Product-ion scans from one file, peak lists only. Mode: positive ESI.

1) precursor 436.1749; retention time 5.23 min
436.1749 100.00

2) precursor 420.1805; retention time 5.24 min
420.1805 100.00

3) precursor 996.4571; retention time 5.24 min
996.4572 100.00

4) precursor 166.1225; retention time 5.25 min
166.1224 100.00

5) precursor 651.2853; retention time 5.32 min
650.2781 2.41, 651.2849 100.00

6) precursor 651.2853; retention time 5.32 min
174.0552 2.47, 176.0705 4.85, 320.0915 30.13, 321.0986 7.89, 322.1072 11.57, 504.2380 4.34, 534.2490 3.40, 547.2563 4.60, 628.2829 100.00, 628.7847 21.46, 651.2857 41.31

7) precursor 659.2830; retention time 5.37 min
659.2828 100.00

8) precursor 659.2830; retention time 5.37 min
97.0284 3.37, 149.0597 3.43, 161.0590 2.10, 173.0597 2.19, 174.0549 9.19, 176.0706 21.12, 320.0915 13.05, 321.0984 3.09, 322.1073 33.72, 323.1111 2.31, 334.1072 3.29, 346.1082 2.10, 504.2381 23.41, 505.2412 2.54, 532.2512 5.62, 560.2641 3.63, 578.2741 5.15, 613.2777 100.00, 613.7794 27.25, 636.2806 31.79, 636.7820 9.82, 659.2833 31.96

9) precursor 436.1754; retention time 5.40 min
436.1754 100.00

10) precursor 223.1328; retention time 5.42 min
223.1329 100.00

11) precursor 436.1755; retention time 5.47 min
436.1755 100.00

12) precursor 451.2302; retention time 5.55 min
451.2303 100.00

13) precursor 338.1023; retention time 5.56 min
338.1023 100.00

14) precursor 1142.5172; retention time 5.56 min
1138.5200 3.08, 1139.5195 1.91, 1142.5172 100.00

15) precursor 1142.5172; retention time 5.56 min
79.0549 3.63, 81.0707 3.48, 85.0291 4.93, 91.0549 3.78, 97.0293 6.09, 121.8357 3.59, 149.0605 3.22, 161.0599 3.88, 174.0549 14.77, 176.0707 39.84, 320.0917 18.92, 322.1073 100.00, 334.1060 8.65, 346.1106 4.13, 348.1257 4.55, 486.2285 3.70, 504.2391 19.70, 560.2687 3.23, 772.4055 50.54, 934.4590 28.12, 1096.5110 50.78, 1142.5172 77.59

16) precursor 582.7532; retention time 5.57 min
582.7532 100.00

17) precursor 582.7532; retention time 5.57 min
176.0694 6.22, 322.1069 18.26, 504.2313 6.00, 559.7507 100.00, 560.2495 28.47, 582.7535 41.99

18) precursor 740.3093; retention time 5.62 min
740.3091 100.00

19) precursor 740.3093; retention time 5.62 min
174.0543 2.21, 176.0705 7.14, 320.0919 2.23, 322.1072 100.00, 323.1105 8.40, 504.2345 3.03, 555.2515 3.87, 636.2819 9.92, 636.7814 3.89, 659.2827 6.57, 659.7841 2.61, 717.3069 16.09, 717.8084 7.18, 740.3089 24.60

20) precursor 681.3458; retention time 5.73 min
681.3459 100.00

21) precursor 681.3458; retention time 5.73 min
145.1731 14.75, 162.8607 13.46, 469.2018 29.37, 503.6797 16.09, 581.6556 16.96, 681.3426 100.00

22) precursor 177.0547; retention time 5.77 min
177.0547 100.00

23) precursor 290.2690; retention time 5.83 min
290.2689 100.00

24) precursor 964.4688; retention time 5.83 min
964.4689 100.00

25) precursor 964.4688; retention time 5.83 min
72.0042 2.38, 97.0287 2.25, 292.0995 2.36, 320.0916 100.00, 321.0994 10.76, 322.1095 3.28, 534.2457 3.17, 802.4184 10.06, 964.4681 34.79

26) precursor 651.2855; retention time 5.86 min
651.2856 100.00

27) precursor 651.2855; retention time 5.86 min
176.0707 8.56, 292.0975 2.25, 320.0915 25.68, 321.0979 5.40, 322.1075 100.00, 323.1101 6.08, 534.2487 3.11, 570.2597 9.16, 628.2802 12.37, 651.2853 52.59

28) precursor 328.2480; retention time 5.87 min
328.2482 100.00

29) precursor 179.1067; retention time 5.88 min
179.1067 100.00

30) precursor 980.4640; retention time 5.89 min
976.4694 3.08, 977.4708 1.81, 980.4641 100.00

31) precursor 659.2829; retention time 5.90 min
659.2831 100.00

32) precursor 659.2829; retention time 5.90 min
174.0549 2.92, 176.0705 10.06, 320.0921 2.82, 322.1075 100.00, 323.1114 8.07, 504.2381 4.44, 555.2552 6.32, 578.2556 2.17, 636.2808 34.81, 636.7825 12.85, 659.2835 30.93

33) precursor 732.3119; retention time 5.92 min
732.3118 100.00

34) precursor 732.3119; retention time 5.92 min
141.8774 2.36, 174.0545 6.49, 176.0700 9.11, 221.8274 2.39, 283.9522 2.60, 292.0960 3.96, 320.0919 52.44, 321.0987 8.23, 322.1064 19.56, 431.3543 2.41, 504.2381 2.59, 534.2464 5.47, 547.2546 6.71, 591.9487 2.67, 628.2874 17.11, 628.7805 7.57, 709.3099 100.00, 709.7045 4.17, 709.8121 40.67, 732.3126 68.65

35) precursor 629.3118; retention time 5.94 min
629.3121 100.00

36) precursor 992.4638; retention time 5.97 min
992.4637 100.00

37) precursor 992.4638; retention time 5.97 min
78.9393 3.85, 79.0551 9.28, 91.0546 6.04, 105.0698 4.71, 149.0598 6.59, 152.0542 3.78, 161.0598 4.54, 174.0555 20.09, 176.0708 52.98, 318.7648 4.63, 320.0910 9.81, 322.1077 100.00, 322.1428 3.92, 334.1072 13.45, 348.1224 6.85, 486.2306 5.02, 504.2378 13.12, 784.4030 32.86, 946.4570 53.71, 992.4639 36.47

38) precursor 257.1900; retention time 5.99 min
257.1900 100.00

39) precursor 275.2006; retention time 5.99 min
275.2007 100.00

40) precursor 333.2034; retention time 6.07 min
333.2035 100.00

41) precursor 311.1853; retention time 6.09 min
311.1853 100.00

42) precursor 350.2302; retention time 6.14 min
350.2303 100.00

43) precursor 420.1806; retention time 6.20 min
420.1805 100.00

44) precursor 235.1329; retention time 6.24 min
235.1329 100.00

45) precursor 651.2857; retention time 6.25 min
651.2855 100.00

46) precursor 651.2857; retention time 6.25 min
174.0549 3.13, 176.0705 5.22, 320.0916 29.35, 321.0988 8.25, 322.1071 16.63, 504.2363 3.45, 534.2485 2.79, 547.2542 4.74, 628.2826 100.00, 628.7850 22.99, 651.2852 41.89

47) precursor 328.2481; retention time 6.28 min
326.2484 1.86, 328.2481 100.00

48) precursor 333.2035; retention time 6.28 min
333.2035 100.00

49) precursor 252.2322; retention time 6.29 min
252.2321 100.00

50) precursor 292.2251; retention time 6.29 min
292.2248 100.00

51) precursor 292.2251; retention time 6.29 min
54.7032 2.16, 60.5022 3.32, 86.1920 2.36, 101.7674 2.33, 166.2317 2.10, 292.2246 100.00

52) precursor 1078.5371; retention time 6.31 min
1078.5370 100.00

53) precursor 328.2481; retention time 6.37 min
328.2482 100.00

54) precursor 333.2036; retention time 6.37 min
333.2036 100.00

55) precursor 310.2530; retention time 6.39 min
310.2530 100.00

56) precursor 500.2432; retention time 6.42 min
500.2432 100.00

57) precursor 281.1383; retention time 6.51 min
281.1384 100.00

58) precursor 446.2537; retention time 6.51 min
446.2535 100.00

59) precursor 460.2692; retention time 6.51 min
460.2691 100.00

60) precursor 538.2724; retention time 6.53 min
538.2725 100.00
